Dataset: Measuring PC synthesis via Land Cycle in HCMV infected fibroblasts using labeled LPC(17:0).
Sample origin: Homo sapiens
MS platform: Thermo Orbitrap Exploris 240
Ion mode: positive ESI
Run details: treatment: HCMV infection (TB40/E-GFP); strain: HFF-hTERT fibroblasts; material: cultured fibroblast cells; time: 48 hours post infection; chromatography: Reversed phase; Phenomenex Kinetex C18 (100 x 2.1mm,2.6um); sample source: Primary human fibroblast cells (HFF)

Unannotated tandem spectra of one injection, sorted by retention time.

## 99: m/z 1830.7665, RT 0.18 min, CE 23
<moz>154.7771 169.6766 372.9317 386.7992 429.3224 468.1330 479.9706 508.9588 776.0881 937.0285</moz>
<rel_int>82 84 85 100 83 81 100 85 82 85</rel_int>

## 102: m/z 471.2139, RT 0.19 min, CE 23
<moz>73.8889 200.8974 456.0652 471.2151</moz>
<rel_int>25 21 22 100</rel_int>

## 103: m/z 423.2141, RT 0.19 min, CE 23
<moz>124.0933 202.0657 231.1863 240.8064 320.0920 391.0612 405.4033</moz>
<rel_int>65 100 52 49 51 55 61</rel_int>

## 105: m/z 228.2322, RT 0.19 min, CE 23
<moz>57.3155 65.5779 72.6156 91.2661 113.3783 161.9410 223.0853 228.2325</moz>
<rel_int>25 22 24 24 21 27 23 100</rel_int>

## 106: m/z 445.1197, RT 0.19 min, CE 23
<moz>127.9944 175.1318 194.8754 359.0286</moz>
<rel_int>44 53 39 100</rel_int>

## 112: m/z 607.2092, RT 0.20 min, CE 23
<moz>190.1152 221.0845 403.3537 476.8260 539.3372</moz>
<rel_int>88 92 81 91 100</rel_int>

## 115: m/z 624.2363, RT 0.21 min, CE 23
<moz>71.9853 82.1032 121.8840 144.0823 202.0658 221.0849 295.1027 313.1153</moz>
<rel_int>52 53 55 59 100 96 70 58</rel_int>

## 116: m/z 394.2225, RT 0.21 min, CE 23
<moz>81.0243 171.0019 172.9579 210.8034 223.2469 282.1459 311.6867 385.2563</moz>
<rel_int>84 74 94 76 73 96 100 85</rel_int>

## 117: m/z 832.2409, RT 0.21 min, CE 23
<moz>100.8868 187.8598 202.0888 209.8700 221.0846 239.0947 281.0512 299.0620 355.0697 355.0953 415.0396 429.0888 439.0733 503.1068</moz>
<rel_int>7 7 13 7 13 12 12 32 100 8 15 15 7 9</rel_int>

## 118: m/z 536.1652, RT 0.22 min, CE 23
<moz>259.8094 281.0518 299.0619 303.8476 389.7867 394.1384 405.6699 415.0371 503.1088</moz>
<rel_int>19 22 100 20 16 18 18 42 25</rel_int>

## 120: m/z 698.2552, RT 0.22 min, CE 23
<moz>82.1149 168.1765 211.8963 221.0842 239.0947 295.1031 299.0592 345.3060 369.1226 381.0655 389.9579 641.7374 669.1793</moz>
<rel_int>21 25 22 38 65 100 26 24 46 25 23 23 33</rel_int>

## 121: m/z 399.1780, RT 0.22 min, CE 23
<moz>63.9483 91.1110 100.0747 385.8226 399.1777</moz>
<rel_int>3 3 3 3 100</rel_int>

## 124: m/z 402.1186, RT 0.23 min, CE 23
<moz>57.7983 62.0997 62.3295 68.2413 91.7304 111.5447 136.4114 148.1213 165.4971 202.0889 310.7993</moz>
<rel_int>50 51 53 48 55 51 52 50 60 100 48</rel_int>

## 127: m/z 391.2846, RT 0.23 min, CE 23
<moz>67.9157 105.8480 143.8906 202.0658 290.0950 344.7663</moz>
<rel_int>76 69 65 100 77 76</rel_int>

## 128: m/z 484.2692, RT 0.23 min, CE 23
<moz>127.9959 213.1945 404.0569 450.9003 484.2751</moz>
<rel_int>79 79 86 84 100</rel_int>

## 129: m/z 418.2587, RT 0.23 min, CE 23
<moz>54.9091 82.9817 177.0872 289.8380</moz>
<rel_int>100 99 87 99</rel_int>

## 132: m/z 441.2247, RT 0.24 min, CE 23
<moz>78.9246 88.9244 88.9780 106.0398 115.9793 310.1453 359.4219 382.8521 441.2248</moz>
<rel_int>5 4 4 5 4 5 4 5 100</rel_int>

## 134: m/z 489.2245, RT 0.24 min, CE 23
<moz>83.9497 86.0954 379.1949 400.9867 489.2252</moz>
<rel_int>6 7 7 8 100</rel_int>

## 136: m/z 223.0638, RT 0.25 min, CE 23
<moz>87.0719 223.0637</moz>
<rel_int>15 100</rel_int>

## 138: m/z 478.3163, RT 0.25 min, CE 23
<moz>102.1188 133.8819 134.9839 148.9891 411.7955</moz>
<rel_int>99 87 86 100 83</rel_int>

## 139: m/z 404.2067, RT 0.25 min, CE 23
<moz>54.8620 76.9104 88.0354 94.4740 97.7908 245.4186 260.4084 284.5250 326.5547</moz>
<rel_int>84 79 80 100 91 84 84 95 87</rel_int>

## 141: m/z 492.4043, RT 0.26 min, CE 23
<moz>53.7091 54.3844 84.8313 87.8121 101.0707 139.5736 172.4482 173.6945 185.9850 263.4747</moz>
<rel_int>76 73 82 83 90 73 100 79 84 86</rel_int>

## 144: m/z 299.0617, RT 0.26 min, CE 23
<moz>82.8660 109.0098 293.7755 299.0624</moz>
<rel_int>57 69 63 100</rel_int>

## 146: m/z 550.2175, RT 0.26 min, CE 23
<moz>69.0846 82.9576 88.8745 132.9841 216.1826 250.2740 265.1206 396.8610 419.9552 455.3933</moz>
<rel_int>87 76 83 82 95 98 90 100 85 75</rel_int>

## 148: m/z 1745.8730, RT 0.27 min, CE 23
<moz>151.9379 162.0385 167.9662 205.0194 242.7899 306.4247 312.0627 389.9425 492.3948 528.6882 542.9268 563.2811 635.9188 695.4963 699.5594 722.0007 824.6707 1060.5360 1250.0017</moz>
<rel_int>84 85 78 90 80 91 82 88 81 91 88 92 97 93 85 94 86 100 99</rel_int>

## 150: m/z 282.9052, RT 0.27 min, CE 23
<moz>55.9317 191.1993 245.8167</moz>
<rel_int>100 95 93</rel_int>

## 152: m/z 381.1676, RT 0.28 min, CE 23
<moz>67.0582 69.0912 80.9094 324.2444 381.1678</moz>
<rel_int>7 8 8 7 100</rel_int>

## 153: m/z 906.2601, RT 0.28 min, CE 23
<moz>155.8067 429.0882 454.3452 569.9282 809.0994</moz>
<rel_int>45 100 52 52 49</rel_int>

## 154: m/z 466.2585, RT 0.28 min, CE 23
<moz>95.9946 106.9108 128.0968 158.0990 312.3176 395.0937 421.1120</moz>
<rel_int>100 99 97 98 97 99 97</rel_int>

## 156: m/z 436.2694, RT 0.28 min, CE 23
<moz>222.2705 257.1043 265.1918 380.4597</moz>
<rel_int>97 100 81 90</rel_int>

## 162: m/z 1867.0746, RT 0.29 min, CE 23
<moz>157.3640 176.3485 177.1757 186.2277 202.0657 319.2525 359.7790 498.4445 558.1581 614.3178 1464.3116</moz>
<rel_int>73 76 72 62 100 72 78 66 80 64 69</rel_int>

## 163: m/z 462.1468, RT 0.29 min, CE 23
<moz>50.0710 58.0348 181.8544 216.8336 235.9751 284.7798</moz>
<rel_int>83 100 85 85 90 81</rel_int>

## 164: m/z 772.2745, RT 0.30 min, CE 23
<moz>81.8746 162.1835 295.1019 319.0999 327.8946 362.4407 380.4006</moz>
<rel_int>76 97 100 85 78 100 81</rel_int>

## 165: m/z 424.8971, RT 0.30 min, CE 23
<moz>99.1225 205.1284</moz>
<rel_int>100 99</rel_int>

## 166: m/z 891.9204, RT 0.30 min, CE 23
<moz>95.0720 147.1813 191.0498 314.7237 616.3133</moz>
<rel_int>99 95 100 98 94</rel_int>

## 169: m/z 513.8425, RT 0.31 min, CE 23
<moz>65.0584 122.9957 138.8865 242.7951 333.1363 349.2805 376.4001 404.3075 438.4124 470.1308 508.5786</moz>
<rel_int>89 84 77 92 75 77 92 86 100 85 77</rel_int>

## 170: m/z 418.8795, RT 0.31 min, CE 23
<moz>54.0618 66.9865 73.0565 335.4019 350.8961</moz>
<rel_int>73 77 86 100 93</rel_int>

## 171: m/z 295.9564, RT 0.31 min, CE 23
<moz>70.5163 70.6538 77.1101 83.3238 85.2334 102.8196 108.3597 110.2725 126.7352 133.1776 154.4504</moz>
<rel_int>89 100 72 79 76 82 81 94 80 74 83</rel_int>

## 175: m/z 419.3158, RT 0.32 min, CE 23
<moz>52.9409 128.8978 194.0335 328.7887</moz>
<rel_int>93 98 90 100</rel_int>

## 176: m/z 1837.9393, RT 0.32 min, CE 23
<moz>157.8284 214.2351 227.1621 244.8894 335.4763 392.1827 593.6801 659.5023 826.0948 974.4031 1215.8949 1432.9811 1516.5123</moz>
<rel_int>74 86 84 80 89 88 86 80 78 89 100 90 99</rel_int>

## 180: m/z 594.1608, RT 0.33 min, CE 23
<moz>202.0657 203.0705 240.8841 273.9963 284.8492 329.9009 409.8355 465.5240</moz>
<rel_int>100 45 50 48 47 54 48 48</rel_int>

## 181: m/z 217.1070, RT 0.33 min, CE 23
<moz>48.9776 55.0017 84.0126 137.1705 155.0704 179.9782 187.1101 217.1070</moz>
<rel_int>13 15 13 15 14 13 17 100</rel_int>

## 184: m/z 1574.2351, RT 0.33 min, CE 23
<moz>155.8909 289.2551 572.7480 596.0424 1071.7808 1169.5648</moz>
<rel_int>92 82 86 81 100 85</rel_int>

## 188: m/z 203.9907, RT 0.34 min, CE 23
<moz>89.9027 91.9716 203.9905</moz>
<rel_int>19 17 100</rel_int>

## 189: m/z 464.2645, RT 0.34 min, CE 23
<moz>86.0236 94.8710 356.1167 373.3418 395.7490</moz>
<rel_int>100 89 89 87 81</rel_int>

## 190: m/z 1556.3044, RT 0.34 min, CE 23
<moz>153.9444 158.7825 170.5330 184.4749 244.0443 349.4060 400.7208 722.5389 1057.0027 1073.5476</moz>
<rel_int>78 74 75 75 79 79 74 100 86 81</rel_int>

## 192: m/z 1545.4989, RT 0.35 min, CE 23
<moz>173.5416 249.2485 259.6113 301.7231 346.6762 376.2115 638.7845 865.0582 1181.4386 1196.4094 1225.6294 1226.7972</moz>
<rel_int>79 82 88 79 84 92 97 93 100 89 87 97</rel_int>

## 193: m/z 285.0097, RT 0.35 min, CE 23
<moz>63.9958 200.2530 203.1139</moz>
<rel_int>95 100 97</rel_int>

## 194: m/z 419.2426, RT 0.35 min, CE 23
<moz>69.1188 73.2431 88.2546 93.6387 132.2250 149.4155 252.2284 262.5381</moz>
<rel_int>100 89 99 90 87 94 92 92</rel_int>

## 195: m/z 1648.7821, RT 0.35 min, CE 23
<moz>228.8469 229.9801 232.7542 357.2722 555.2660</moz>
<rel_int>76 81 76 85 100</rel_int>

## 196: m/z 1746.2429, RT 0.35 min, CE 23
<moz>215.3542 318.8809 406.0504 415.0138 552.3118 785.4248 1053.2955</moz>
<rel_int>83 86 86 80 100 95 90</rel_int>

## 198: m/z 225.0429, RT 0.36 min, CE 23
<moz>92.9421 110.9810 223.0113 225.0433</moz>
<rel_int>29 29 33 100</rel_int>

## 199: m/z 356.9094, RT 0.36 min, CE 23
<moz>54.0821 128.9938 269.7342 336.1456 337.4179</moz>
<rel_int>97 90 96 96 100</rel_int>

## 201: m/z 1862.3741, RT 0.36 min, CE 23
<moz>375.6526 462.1779 755.1796 842.6203 1283.1462 1404.2411 1542.6060</moz>
<rel_int>91 84 84 88 89 100 94</rel_int>

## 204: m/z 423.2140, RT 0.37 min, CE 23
<moz>88.9782 124.0216 153.9971 159.9540 272.0543 324.7094 423.2137</moz>
<rel_int>9 8 11 8 8 9 100</rel_int>

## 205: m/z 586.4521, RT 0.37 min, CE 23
<moz>89.0597 422.3600 432.9340 433.4854 578.8569</moz>
<rel_int>100 87 87 77 100</rel_int>

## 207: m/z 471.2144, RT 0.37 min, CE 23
<moz>55.0118 204.7580 255.9945 260.1740 281.7321 372.4096 471.2153</moz>
<rel_int>16 18 19 16 16 17 100</rel_int>

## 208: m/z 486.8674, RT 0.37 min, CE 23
<moz>65.2546 66.4910 66.9706 70.3804 75.1706 125.6910 142.1213 258.4710 479.0524</moz>
<rel_int>80 97 77 88 77 86 100 82 76</rel_int>

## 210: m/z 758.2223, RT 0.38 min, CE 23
<moz>82.0737 107.9669 110.1130 149.0450 159.8208 167.0556 207.8741 212.0613 221.0844 225.0430 239.0954 281.0501 295.1031 299.0616 341.0190 355.0696 359.0279 415.0366 429.0884 503.1077 727.3585 758.2269</moz>
<rel_int>4 5 5 12 5 7 4 5 20 12 19 28 7 100 7 44 35 36 57 52 5 7</rel_int>

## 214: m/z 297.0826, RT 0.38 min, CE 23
<moz>61.9607 74.9737 91.0706 113.0363 207.9087</moz>
<rel_int>90 90 100 95 100</rel_int>
